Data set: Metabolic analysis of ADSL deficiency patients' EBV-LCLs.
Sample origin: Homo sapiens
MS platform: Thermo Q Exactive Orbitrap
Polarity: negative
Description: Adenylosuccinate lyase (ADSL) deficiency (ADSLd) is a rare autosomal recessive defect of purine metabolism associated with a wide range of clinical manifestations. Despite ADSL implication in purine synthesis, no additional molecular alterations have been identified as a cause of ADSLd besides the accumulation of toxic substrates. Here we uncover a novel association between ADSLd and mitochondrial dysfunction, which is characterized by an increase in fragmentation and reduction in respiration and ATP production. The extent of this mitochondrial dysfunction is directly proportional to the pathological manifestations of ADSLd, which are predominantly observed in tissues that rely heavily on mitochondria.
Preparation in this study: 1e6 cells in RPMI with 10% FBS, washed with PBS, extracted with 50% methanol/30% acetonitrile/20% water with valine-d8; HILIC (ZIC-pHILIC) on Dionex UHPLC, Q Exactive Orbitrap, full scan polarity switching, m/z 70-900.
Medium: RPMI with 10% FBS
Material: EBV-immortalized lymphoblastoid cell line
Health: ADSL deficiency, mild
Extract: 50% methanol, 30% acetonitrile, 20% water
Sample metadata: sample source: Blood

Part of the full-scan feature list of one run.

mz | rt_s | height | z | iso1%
304.017 | 572 | 1.0e6 | - | -
166.054 | 573 | 3.7e6 | - | -
84.009 | 574 | 9.2e5 | - | -
101.061 | 576 | 2.5e6 | - | -
94.981 | 577 | 1.1e7 | 1 | 0
88.040 | 577 | 8.6e6 | 1 | 3
170.997 | 577 | 1.0e6 | 1 | 4
172.958 | 578 | 5.0e6 | - | -
91.022 | 580 | 1.9e6 | - | -
93.035 | 582 | 3.7e6 | - | -
114.056 | 582 | 1.2e6 | - | -
130.062 | 582 | 9.4e5 | 1 | 5
94.981 | 583 | 1.0e7 | - | -
102.056 | 583 | 1.2e6 | - | -
100.986 | 584 | 2.1e6 | - | -
154.062 | 585 | 4.9e6 | 1 | 7
318.096 | 585 | 1.2e6 | - | -
572.081 | 589 | 8.9e5 | 1 | 20
143.108 | 591 | 1.1e6 | - | -
281.978 | 593 | 9.7e5 | - | -
94.981 | 594 | 1.0e7 | - | -
108.013 | 594 | 1.9e6 | - | -
166.054 | 598 | 3.5e6 | - | -
94.981 | 599 | 1.0e7 | - | -
88.040 | 599 | 1.8e6 | - | -
143.108 | 601 | 1.2e6 | - | -
89.024 | 607 | 2.0e6 | - | -
319.027 | 607 | 1.4e6 | 1 | 9
84.009 | 610 | 1.1e6 | - | -
93.035 | 611 | 3.7e6 | - | -
145.062 | 612 | 1.5e8 | 1 | 0
127.051 | 612 | 5.4e6 | 1 | 6
313.113 | 612 | 5.1e6 | 1 | 11
167.044 | 612 | 4.3e6 | 1 | 5
87.045 | 612 | 1.5e6 | - | -
481.165 | 612 | 1.1e6 | 1 | 12
146.065 | 613 | 8.4e6 | 1 | 2
128.035 | 613 | 3.1e6 | 1 | 5
291.131 | 613 | 2.2e6 | 1 | 11
123.902 | 614 | 1.2e6 | - | -
146.059 | 614 | 1.1e6 | 1 | 5
145.057 | 614 | 8.8e5 | - | -
101.061 | 616 | 2.5e6 | - | -
88.040 | 616 | 1.6e6 | - | -
114.056 | 616 | 1.3e6 | - | -
143.108 | 616 | 1.2e6 | - | -
138.020 | 616 | 9.7e5 | - | -
89.025 | 617 | 2.0e6 | - | -
87.045 | 617 | 1.5e6 | - | -
154.062 | 617 | 9.1e5 | - | -
131.046 | 618 | 3.0e7 | 1 | 4
93.035 | 618 | 3.8e6 | - | -
113.036 | 618 | 2.6e6 | 1 | 5
299.098 | 618 | 2.2e6 | 1 | 10
115.077 | 618 | 1.9e6 | - | -
114.020 | 618 | 1.5e6 | 1 | 8
91.022 | 620 | 2.0e6 | - | -
153.028 | 620 | 8.2e5 | - | -
285.082 | 621 | 7.9e5 | 1 | 8
94.981 | 623 | 9.8e6 | - | -
93.035 | 625 | 3.6e6 | - | -
100.986 | 626 | 2.3e6 | - | -
87.045 | 626 | 1.3e6 | - | -
94.981 | 627 | 1.0e7 | - | -
172.958 | 628 | 4.1e6 | - | -
194.906 | 631 | 7.7e5 | - | -
170.997 | 632 | 7.8e5 | - | -
346.056 | 633 | 4.5e6 | 1 | 10
104.035 | 633 | 1.2e6 | 1 | 2
161.046 | 635 | 4.7e6 | 1 | 7
121.030 | 636 | 1.1e6 | - | -
218.067 | 637 | 9.4e6 | 1 | 8
93.035 | 637 | 3.5e6 | - | -
328.059 | 637 | 2.2e6 | 1 | 13
74.025 | 637 | 1.3e6 | - | -
147.030 | 637 | 8.0e5 | - | -
306.077 | 638 | 9.8e7 | 1 | 10
152.535 | 638 | 2.0e6 | 2 | 12
110.985 | 641 | 9.3e5 | - | -
146.046 | 643 | 1.5e8 | 1 | 0
102.056 | 643 | 8.8e6 | 1 | 4
147.049 | 643 | 8.7e6 | 1 | 2
128.035 | 645 | 8.9e6 | 1 | 5
188.056 | 645 | 6.6e6 | 1 | 7
168.028 | 645 | 4.1e6 | 1 | 5
662.103 | 645 | 4.0e6 | 1 | 25
101.061 | 645 | 2.7e6 | - | -
315.081 | 645 | 2.0e6 | 1 | 12
91.022 | 645 | 1.9e6 | - | -
87.045 | 645 | 1.5e6 | - | -
175.025 | 645 | 1.2e6 | 1 | 8
540.054 | 646 | 1.3e6 | 1 | 22
146.040 | 646 | 1.0e6 | - | -
231.062 | 646 | 9.5e5 | 1 | 7
147.030 | 647 | 8.3e5 | - | -
204.051 | 648 | 1.2e6 | 1 | 7
121.030 | 648 | 1.2e6 | - | -
121.041 | 650 | 9.4e5 | 1 | 7
94.981 | 652 | 1.0e7 | - | -
214.049 | 652 | 2.8e6 | 1 | 5
90.971 | 653 | 8.2e5 | - | -
172.958 | 656 | 4.1e6 | - | -
94.981 | 657 | 1.1e7 | - | -
194.906 | 659 | 3.3e6 | - | -
116.929 | 659 | 1.6e6 | - | -
89.024 | 660 | 1.8e6 | - | -
102.056 | 661 | 1.2e6 | - | -
154.012 | 662 | 1.9e6 | 1 | 4
287.050 | 662 | 1.3e6 | 1 | 8
165.019 | 662 | 1.1e6 | 1 | 12
132.030 | 664 | 7.3e7 | 1 | 0
133.034 | 664 | 3.3e6 | - | -
130.051 | 664 | 7.5e5 | 1 | 7
174.041 | 665 | 2.1e7 | 1 | 7
88.040 | 665 | 2.5e6 | 1 | 4
91.022 | 665 | 1.9e6 | - | -
115.004 | 665 | 1.0e6 | - | -
114.056 | 665 | 8.6e5 | - | -
114.020 | 665 | 7.7e5 | - | -
101.061 | 666 | 2.5e6 | - | -
115.077 | 667 | 2.0e6 | - | -
143.108 | 667 | 1.1e6 | - | -
182.059 | 669 | 5.5e6 | 1 | 5
87.045 | 669 | 1.4e6 | - | -
228.064 | 669 | 7.7e5 | 1 | 3
244.059 | 670 | 1.2e7 | 1 | 6
96.970 | 670 | 7.1e6 | - | -
84.009 | 670 | 1.2e6 | - | -
152.012 | 670 | 8.6e5 | - | -
122.985 | 670 | 8.6e5 | - | -
94.981 | 672 | 1.2e7 | - | -
169.098 | 674 | 1.4e6 | 1 | 9
112.041 | 674 | 7.7e5 | - | -
114.056 | 676 | 8.6e5 | - | -
94.981 | 677 | 1.2e7 | - | -
112.041 | 677 | 9.1e5 | 1 | 7
341.109 | 679 | 2.1e6 | 1 | 13
166.015 | 681 | 3.0e6 | 1 | 7
122.025 | 681 | 1.3e6 | 1 | 7
143.108 | 681 | 1.1e6 | - | -
172.958 | 685 | 5.2e6 | - | -
90.971 | 686 | 9.8e5 | - | -
117.019 | 690 | 9.3e6 | 1 | 5
93.035 | 690 | 3.5e6 | - | -
100.986 | 693 | 2.6e6 | - | -
323.029 | 693 | 7.4e5 | 1 | 9
147.030 | 694 | 7.2e6 | 1 | 5
129.019 | 694 | 8.9e5 | 1 | 6
143.108 | 695 | 1.1e6 | - | -
96.970 | 696 | 1.4e6 | - | -
87.045 | 696 | 1.4e6 | - | -
90.971 | 698 | 1.1e6 | - | -
102.056 | 699 | 1.0e6 | - | -
179.056 | 700 | 4.6e7 | 1 | 7
145.014 | 700 | 5.4e6 | 1 | 6
359.120 | 700 | 2.8e6 | 1 | 14
101.024 | 700 | 1.9e6 | 1 | 6
89.025 | 700 | 1.7e6 | - | -
161.046 | 700 | 1.4e6 | 1 | 8
242.052 | 700 | 9.5e5 | 1 | 8
215.033 | 700 | 9.4e5 | 1 | 8
87.045 | 701 | 1.4e6 | - | -
606.075 | 703 | 1.4e7 | 1 | 19
302.534 | 703 | 2.2e6 | 2 | 20
628.057 | 703 | 1.7e6 | 1 | 18
114.056 | 704 | 7.5e5 | - | -
93.035 | 708 | 3.5e6 | - | -
91.022 | 708 | 1.8e6 | - | -
94.981 | 709 | 1.1e7 | - | -
94.981 | 713 | 1.1e7 | - | -
102.056 | 715 | 9.0e5 | - | -
194.906 | 717 | 2.0e6 | - | -
116.929 | 717 | 1.0e6 | - | -
333.060 | 718 | 2.0e6 | 1 | 11
90.971 | 719 | 1.1e6 | - | -
93.035 | 723 | 3.7e6 | - | -
90.971 | 723 | 1.1e6 | - | -
135.018 | 723 | 8.2e5 | - | -
114.056 | 726 | 7.7e5 | - | -
89.024 | 727 | 2.2e6 | 1 | 4
84.009 | 727 | 1.3e6 | - | -
133.014 | 728 | 2.0e8 | 1 | 4
115.004 | 728 | 1.6e7 | 1 | 4
426.023 | 728 | 4.2e6 | 1 | 13
143.108 | 728 | 1.1e6 | - | -
331.948 | 728 | 8.4e5 | 1 | 14
230.991 | 732 | 1.4e6 | 1 | 5
78.959 | 733 | 3.4e6 | - | -
102.056 | 733 | 9.5e5 | - | -
96.970 | 734 | 4.7e7 | - | -
101.061 | 734 | 2.5e6 | - | -
87.045 | 734 | 1.2e6 | - | -
96.970 | 737 | 4.9e7 | - | -
152.986 | 737 | 1.0e6 | - | -
93.035 | 738 | 3.5e6 | - | -
216.928 | 738 | 1.2e6 | - | -
194.946 | 739 | 1.3e7 | 1 | 0
176.936 | 739 | 4.7e6 | - | -
292.924 | 739 | 3.6e6 | - | -
78.959 | 739 | 3.6e6 | - | -
